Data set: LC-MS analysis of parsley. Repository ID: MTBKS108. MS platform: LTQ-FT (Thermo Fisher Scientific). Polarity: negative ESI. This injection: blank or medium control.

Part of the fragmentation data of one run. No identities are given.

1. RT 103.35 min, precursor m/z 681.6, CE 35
intense: 663.7, 621.6, 627.4
moderate: 635.4, 681.3, 495.4, 619.7, 609.9, 606.0, 662.8, 535.5, 441.2, 617.3, 566.0, 489.1, 613.5, 473.6, 381.2, 428.2, 521.6, 465.5, 387.1

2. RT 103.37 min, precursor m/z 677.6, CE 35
intense: 641.6, 659.8
moderate: 593.1, 623.6, 557.8, 640.6, 632.9, 631.7, 658.8, 613.2, 633.6, 615.9, 674.5, 594.2, 535.5, 573.6, 565.8, 313.1, 389.2, 549.5, 425.1, 619.6

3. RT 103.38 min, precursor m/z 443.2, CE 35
intense: 407.3
moderate: 425.3, 399.5, 387.3, 353.2, 213.1, 335.4, 389.5, 397.8
faint: 327.2, 241.1, 383.2, 259.1, 247.4, 414.2, 370.7, 185.0, 391.0, 411.0, 217.3, 257.0, 402.5

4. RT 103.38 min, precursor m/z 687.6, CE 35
intense: 642.8, 641.7

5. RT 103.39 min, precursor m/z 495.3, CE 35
intense: 479.5, 478.5, 480.7, 453.4, 423.5, 481.5
moderate: 439.3, 459.4, 285.0, 434.6, 241.2, 349.1, 461.5, 435.5, 244.7, 452.5, 434.0, 381.7, 418.1, 407.5, 463.4, 271.9

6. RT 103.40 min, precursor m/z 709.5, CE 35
intense: 279.3, 387.4
moderate: 655.5, 447.3, 691.7, 690.8, 452.4, 665.5
faint: 637.7, 673.1, 383.6, 666.6, 653.4, 361.4, 688.8, 654.5, 565.6, 662.3

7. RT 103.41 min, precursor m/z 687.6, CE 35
intense: 642.7, 641.7

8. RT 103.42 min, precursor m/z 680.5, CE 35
intense: 662.7, 617.7, 606.8, 636.2
moderate: 404.4, 622.7, 612.2, 661.9, 642.4, 643.0, 618.8, 634.6, 626.4, 194.2, 597.6, 582.5, 635.4, 595.8, 620.0, 279.3, 562.7, 528.1

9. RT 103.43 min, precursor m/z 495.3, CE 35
intense: 431.0, 477.5
moderate: 423.5, 480.2, 451.5, 478.3, 433.5, 479.3
faint: 476.1, 450.5, 449.4, 459.4, 439.4, 437.5

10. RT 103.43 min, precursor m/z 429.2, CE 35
intense: 411.4
moderate: 393.4, 414.3, 143.8, 158.9, 396.3, 339.4, 160.9, 176.8
faint: 143.0, 357.5, 341.3, 412.6, 322.3, 160.0, 409.1, 325.9, 175.9, 325.1, 162.0, 179.0, 355.4

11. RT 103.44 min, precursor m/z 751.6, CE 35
intense: 715.6, 705.6, 498.4
moderate: 736.7, 733.5, 509.8, 751.3, 707.6, 732.7, 643.1, 396.9, 731.0, 593.4, 665.4, 527.5, 485.3, 463.6, 719.4, 371.2, 711.2, 379.4, 497.3

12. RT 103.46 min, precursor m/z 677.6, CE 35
intense: 659.7, 660.9, 353.2, 433.6, 615.9, 632.2, 622.6, 662.6, 642.4, 633.8
moderate: 561.0, 634.9, 440.6, 534.7, 610.5, 649.9, 640.2, 598.6, 619.6, 314.2, 624.9, 605.3

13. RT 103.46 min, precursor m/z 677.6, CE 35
intense: 633.1, 661.4, 660.6, 271.3, 616.6, 635.6, 643.4, 662.4, 641.5, 607.0
moderate: 598.3, 577.9, 620.2, 548.0, 623.8, 281.2, 382.7, 633.7, 621.3, 621.9, 517.4, 607.8

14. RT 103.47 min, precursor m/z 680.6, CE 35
intense: 626.6, 652.6, 634.7, 644.7, 591.8, 642.5, 609.8, 590.8, 665.4, 661.6, 427.8, 622.1
moderate: 331.5, 259.2, 645.7, 617.7, 353.6, 546.9, 439.5, 594.4, 549.7, 576.6

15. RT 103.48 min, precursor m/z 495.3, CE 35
intense: 431.1, 477.5
moderate: 451.3, 478.6, 423.4, 476.5, 479.5
faint: 433.3, 449.5, 459.5, 435.6, 243.1, 438.1, 241.1, 457.1

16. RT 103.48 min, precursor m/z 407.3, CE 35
intense: 389.4

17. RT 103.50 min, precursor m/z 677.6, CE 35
intense: 659.8, 633.7, 640.8, 504.3, 643.1, 660.8, 641.8
moderate: 597.6, 581.4, 603.5, 520.6, 632.4, 631.6, 496.6, 617.2, 379.2, 399.1, 621.0, 604.3, 330.5, 613.0, 408.0

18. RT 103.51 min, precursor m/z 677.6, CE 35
intense: 661.5, 633.4, 619.1, 625.7
moderate: 477.6, 343.1, 671.5, 575.8, 634.9, 272.2, 607.9, 662.3, 578.6, 641.6, 643.4, 589.2, 560.8, 381.5, 620.4, 616.6, 535.3, 598.6

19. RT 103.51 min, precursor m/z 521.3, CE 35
intense: 502.4, 503.5, 467.4, 505.5, 504.5
moderate: 477.5, 465.4, 476.6, 266.2, 478.6, 267.0, 506.3, 265.1
faint: 463.3, 223.2, 475.5, 263.0, 459.5, 283.4

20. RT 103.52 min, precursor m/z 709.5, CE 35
intense: 279.2, 387.4, 655.4
moderate: 653.5, 447.3, 637.6, 691.7
faint: 666.5, 455.9, 673.3, 665.5, 663.5, 692.8, 567.7, 625.1, 693.7, 690.7, 641.7, 649.9, 405.6, 437.3

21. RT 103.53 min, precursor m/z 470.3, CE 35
intense: 427.5, 453.4, 452.4
moderate: 149.0, 426.8, 417.3, 413.3, 435.1, 342.9, 455.4, 409.2, 467.1, 387.6, 397.5, 443.4, 451.6, 399.2, 355.6, 343.6, 255.3, 367.8, 454.4

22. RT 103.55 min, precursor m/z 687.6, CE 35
intense: 643.7
moderate: 642.9
faint: 641.8, 672.1

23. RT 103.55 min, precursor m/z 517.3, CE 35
intense: 463.4
moderate: 499.4, 475.6, 473.5
faint: 502.5, 474.7, 481.3, 501.5, 447.5, 459.6, 489.7

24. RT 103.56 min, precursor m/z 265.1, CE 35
intense: 96.9
faint: 221.0, 265.3, 197.3

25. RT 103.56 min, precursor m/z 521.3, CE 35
intense: 503.5, 467.5, 502.5, 504.5, 505.5, 476.4
moderate: 477.5, 465.4, 506.5, 501.8, 267.1, 475.1
faint: 266.3, 433.6, 301.4, 479.5, 264.9, 463.4, 445.2, 333.4, 487.5

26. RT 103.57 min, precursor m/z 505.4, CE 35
intense: 459.4
moderate: 461.5, 487.3
faint: 489.3, 477.6, 467.1, 469.2, 505.0, 250.8, 449.5, 415.2, 401.3, 444.4, 341.4, 470.4, 447.5

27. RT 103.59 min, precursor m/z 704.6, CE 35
intense: 687.7, 685.6, 686.6, 688.6, 449.4, 650.6
moderate: 669.0, 448.3, 450.4, 689.3, 629.6, 635.9, 593.6
faint: 548.0, 704.3, 476.8, 641.3, 489.4, 519.5, 677.7, 599.6, 611.5

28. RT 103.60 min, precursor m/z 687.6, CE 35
intense: 643.8
moderate: 642.8, 671.4
faint: 642.2, 653.5

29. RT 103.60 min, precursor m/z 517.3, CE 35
intense: 463.4
moderate: 499.5, 475.4
faint: 471.4, 481.3, 502.5

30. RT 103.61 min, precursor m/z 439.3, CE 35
intense: 423.5, 397.2, 422.5, 403.3, 405.3, 369.4
moderate: 383.4, 379.6, 372.9, 411.3, 347.1, 412.6, 382.7, 309.1, 227.0, 390.4, 365.4, 351.5, 398.6, 299.2, 380.6, 367.0

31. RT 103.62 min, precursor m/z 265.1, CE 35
intense: 96.9

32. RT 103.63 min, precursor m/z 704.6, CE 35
intense: 687.7, 686.7, 688.5, 685.6, 650.5
moderate: 449.3, 450.5, 668.4, 689.2, 660.8, 448.4, 662.8, 643.9, 531.7, 451.3, 658.7, 659.5, 587.2
faint: 493.2, 522.1, 382.3, 612.3

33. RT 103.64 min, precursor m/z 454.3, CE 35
intense: 408.4
moderate: 407.3, 435.9

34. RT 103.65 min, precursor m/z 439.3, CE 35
intense: 423.3, 403.3, 397.2, 422.5, 369.3, 405.4, 383.6, 382.4
moderate: 395.2, 399.3, 188.8, 333.4, 299.2, 411.8, 395.8, 270.4, 183.2, 367.6, 402.6, 396.5, 393.5, 389.1

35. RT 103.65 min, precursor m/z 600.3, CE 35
intense: 582.3, 581.6, 583.5
moderate: 355.3, 556.2, 585.5, 516.0, 558.5, 593.2, 242.4, 532.5, 486.4, 546.4, 330.5, 554.2, 542.3
faint: 598.2, 401.1, 326.4, 257.1, 551.6, 312.7

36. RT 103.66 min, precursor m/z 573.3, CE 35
intense: 520.6
moderate: 519.5
faint: 555.7

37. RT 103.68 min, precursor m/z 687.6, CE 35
intense: 641.7

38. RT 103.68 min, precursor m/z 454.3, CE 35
intense: 408.4, 407.4
moderate: 436.0
faint: 435.2

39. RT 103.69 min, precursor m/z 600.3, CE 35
intense: 582.5, 581.5, 583.3, 585.4
moderate: 539.3, 527.4, 443.6, 526.2, 565.2, 554.2, 265.3, 472.3, 347.2, 229.2, 473.5, 519.5, 513.5, 584.8, 341.1, 586.5, 397.2, 557.6

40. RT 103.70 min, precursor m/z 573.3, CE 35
intense: 520.5
moderate: 519.5, 555.6
faint: 361.2

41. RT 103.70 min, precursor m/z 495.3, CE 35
intense: 477.5, 432.1, 451.5, 479.5, 478.8, 480.6
moderate: 481.5, 452.6, 460.4, 458.3, 450.5, 352.7, 199.9, 397.5, 437.4, 355.1, 295.6, 433.5, 449.5, 440.5, 187.2
faint: 173.1

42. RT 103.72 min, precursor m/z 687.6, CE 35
intense: 641.7

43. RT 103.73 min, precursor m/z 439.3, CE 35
intense: 381.5, 421.4, 380.4, 323.3, 403.3
moderate: 395.5, 349.2, 411.6, 285.4, 325.6, 366.1, 377.5, 409.5, 359.4, 367.4, 297.6, 422.8, 385.1, 397.2, 172.8, 255.1, 420.4

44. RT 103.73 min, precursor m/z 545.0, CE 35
intense: 481.2, 500.5, 499.4
moderate: 491.5, 526.5, 485.6, 459.2, 501.6, 431.3, 476.4
faint: 484.6, 498.5, 471.3, 486.5, 507.3, 215.1, 304.2, 239.1, 508.6, 229.1, 488.5, 527.5

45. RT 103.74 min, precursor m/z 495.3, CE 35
intense: 477.4, 479.3, 478.4, 432.1, 451.5
moderate: 433.5, 481.3, 434.6, 452.4, 480.3, 406.2, 459.5, 460.5, 424.4, 369.5, 243.0, 415.4
faint: 468.8, 455.3, 466.5, 314.5, 380.5

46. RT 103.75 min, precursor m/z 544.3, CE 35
intense: 499.3, 500.4
moderate: 526.0, 330.5, 426.5
faint: 341.4, 360.3, 313.4, 381.5, 526.9, 529.5, 457.7, 484.6, 421.4

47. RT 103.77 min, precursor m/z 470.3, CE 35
intense: 426.4, 451.4, 452.4
moderate: 407.6, 259.3, 402.5, 450.2, 455.6, 397.4, 382.5, 453.5, 425.3
faint: 412.2, 449.2, 415.5, 428.0, 433.3, 416.6, 363.2, 300.3, 427.2, 398.1

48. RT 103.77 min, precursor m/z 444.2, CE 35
intense: 408.4, 387.3, 407.5
moderate: 425.5, 401.5, 383.2, 355.5, 370.4, 399.5, 426.6, 371.4, 400.5, 297.1, 402.6, 388.6, 427.5, 293.1, 389.5, 191.1, 249.3, 384.4, 206.0

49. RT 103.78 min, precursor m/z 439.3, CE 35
intense: 381.5, 421.4, 380.4, 395.4, 393.4, 403.4
moderate: 377.6, 385.2, 379.5, 341.4, 323.1, 365.6, 285.2, 173.2, 392.5, 161.0, 367.1, 309.1, 273.3, 357.2, 394.7, 409.8

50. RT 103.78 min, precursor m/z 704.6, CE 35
intense: 686.6, 669.5, 450.4, 687.6, 689.7, 649.7, 643.8, 651.6
moderate: 628.4, 662.6, 704.8, 591.7, 688.6, 647.7, 490.0, 646.3, 577.6, 617.8, 690.7, 449.4, 603.3, 660.1

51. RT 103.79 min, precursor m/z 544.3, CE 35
intense: 499.2, 500.5
moderate: 526.2, 463.4, 490.7, 389.6, 482.5, 501.5, 450.1, 438.6, 525.5, 497.9
faint: 244.0, 470.3, 503.6, 328.4, 430.7, 313.1, 460.3, 318.3, 385.1, 486.6

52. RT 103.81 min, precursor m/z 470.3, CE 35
intense: 426.4, 451.4, 452.3
moderate: 454.1, 434.3, 402.2, 453.5, 412.3, 377.7
faint: 467.5, 443.7, 423.7, 395.6, 343.3, 427.5, 219.0, 437.3

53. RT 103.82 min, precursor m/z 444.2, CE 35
intense: 407.4, 425.4, 408.3, 387.4, 424.7, 400.7
moderate: 369.4, 399.5, 388.4, 426.2, 398.5, 344.2, 353.5, 235.1, 429.3, 371.4, 191.1, 389.2, 201.1, 359.1, 236.6, 401.5

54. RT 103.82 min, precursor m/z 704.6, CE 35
intense: 687.6, 686.7, 688.8, 449.3, 659.5, 649.6
moderate: 450.4, 660.8, 559.6, 669.7, 668.7, 645.6, 661.7, 647.7, 451.4, 491.2, 689.9, 603.7, 677.9, 267.4, 507.4, 667.3

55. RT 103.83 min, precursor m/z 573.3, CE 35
intense: 519.5, 521.5
moderate: 520.5
faint: 538.9, 529.5, 557.4

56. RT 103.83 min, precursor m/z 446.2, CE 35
intense: 410.2, 431.4, 428.3, 413.4, 429.3
moderate: 382.0, 414.2, 387.1, 402.4, 234.8, 361.1, 403.4, 277.4, 401.3, 389.2, 392.5, 236.1, 427.4, 442.2, 419.5, 379.4, 146.9

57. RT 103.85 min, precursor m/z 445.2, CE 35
intense: 381.2
moderate: 427.3, 407.5, 345.4, 409.4, 337.1, 388.5, 413.5, 408.5, 400.3, 353.5, 401.5, 399.2
faint: 386.6, 391.4, 390.3, 389.2, 313.3, 371.4, 351.4, 397.4, 297.3

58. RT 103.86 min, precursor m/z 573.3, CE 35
intense: 519.5
faint: 555.4

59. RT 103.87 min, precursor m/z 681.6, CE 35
intense: 663.5
moderate: 445.4, 627.6, 567.0, 471.8, 637.7, 653.6, 664.1, 426.3, 409.4, 649.2, 643.5, 451.6, 351.4, 623.5, 509.3, 263.4, 619.5, 573.6, 531.2, 639.5, 387.3

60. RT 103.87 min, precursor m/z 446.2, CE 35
intense: 382.1, 410.3, 414.3, 429.4, 431.3, 408.4
moderate: 399.4, 375.3, 413.4, 402.3, 194.2, 428.3, 235.1, 178.8, 427.4, 407.6, 394.6, 340.4, 363.3, 391.7, 401.4, 321.2
